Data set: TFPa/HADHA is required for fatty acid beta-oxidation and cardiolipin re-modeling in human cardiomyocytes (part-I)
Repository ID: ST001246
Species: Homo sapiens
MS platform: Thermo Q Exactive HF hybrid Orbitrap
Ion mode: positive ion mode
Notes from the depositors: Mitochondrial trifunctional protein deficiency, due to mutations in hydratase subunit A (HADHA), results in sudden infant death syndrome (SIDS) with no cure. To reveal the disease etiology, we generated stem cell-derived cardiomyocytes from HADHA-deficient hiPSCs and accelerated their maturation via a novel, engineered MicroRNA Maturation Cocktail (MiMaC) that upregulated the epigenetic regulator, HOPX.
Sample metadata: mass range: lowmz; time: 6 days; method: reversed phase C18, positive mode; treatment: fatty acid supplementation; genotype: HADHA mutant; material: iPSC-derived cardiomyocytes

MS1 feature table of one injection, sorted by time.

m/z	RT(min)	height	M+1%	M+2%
483.3444	3.67	8.6e5	30	-
562.4829	3.67	7.7e5	36	-
533.5043	3.69	9.9e5	41	-
214.0705	3.69	2.5e5	-	-
415.2724	3.69	1.7e5	-	-
472.1127	3.70	2.8e5	-	-
471.1055	3.71	4.0e5	-	-
225.2092	3.71	2.8e5	-	-
691.4181	3.71	2.3e5	55	-
474.1101	3.71	2.0e5	-	-
473.1016	3.71	1.9e5	-	-
517.4727	3.71	9.4e5	34	-
429.2401	3.71	2.8e5	-	-
164.9205	3.72	2.2e5	-	-
463.3783	3.74	4.1e5	-	-
464.3730	3.74	8.8e5	31	-
901.3451	3.75	1.6e6	60	19
918.3718	3.75	1.5e6	57	29
946.4026	3.75	9.6e5	65	-
923.3272	3.76	1.2e6	58	20
988.4497	3.76	8.6e5	63	-
1002.4648	3.76	3.5e5	73	-
836.5433	3.76	2.3e5	54	-
534.5075	3.76	1.9e5	-	-
419.3154	3.77	1.8e6	-	-
135.0838	3.77	4.2e5	-	-
352.3572	3.77	1.6e5	-	-
575.4892	3.79	5.6e5	48	-
645.5680	3.79	2.8e5	48	-
710.5332	3.79	1.8e5	46	-
441.2973	3.80	1.1e6	36	4
420.3189	3.80	4.8e5	-	-
283.2743	3.80	2.2e5	-	-
220.9344	3.81	2.0e5	-	-
579.2927	3.81	1.7e5	-	-
124.0870	3.81	3.5e5	-	-
206.8939	3.81	2.0e5	-	-
546.5075	3.82	2.6e5	-	-
496.3997	3.83	3.2e5	-	-
553.4073	3.83	2.2e5	-	-
